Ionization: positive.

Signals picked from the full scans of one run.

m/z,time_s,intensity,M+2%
182.958,986,1.1e1,-
101.966,986,1.1e1,-
610.187,986,6.1e0,-
139.989,986,6.1e0,-
702.534,986,5.1e0,-
207.161,987,8.1e0,-
217.106,987,5.1e0,-
273.166,987,4.1e0,-
526.426,988,1.1e1,-
392.275,988,6.1e0,-
108.906,989,2.5e1,-
142.097,989,2.3e1,-
485.408,989,6.9e0,-
102.072,990,2.1e1,-
111.085,990,4.1e0,-
611.176,990,4.1e0,-
101.741,990,3.0e0,-
190.959,990,3.0e0,-
100.075,991,1.0e1,-
170.092,992,1.9e1,-
143.957,992,1.8e1,-
101.324,992,2.0e0,-
102.127,993,2.1e1,-
171.149,993,1.9e1,-
556.431,993,2.0e0,-
199.123,994,3.0e0,-
122.055,994,2.0e0,-
146.979,995,1.8e1,-
115.964,996,9.5e0,-
113.108,996,4.1e0,-
178.032,996,2.0e0,-
102.069,997,1.8e1,-
112.013,997,7.1e0,-
148.937,997,3.0e0,-
273.179,997,3.0e0,-
153.128,998,5.1e0,-
170.095,999,1.3e1,-
145.954,999,9.9e0,-
101.966,999,6.6e0,-
484.414,1000,5.1e0,-
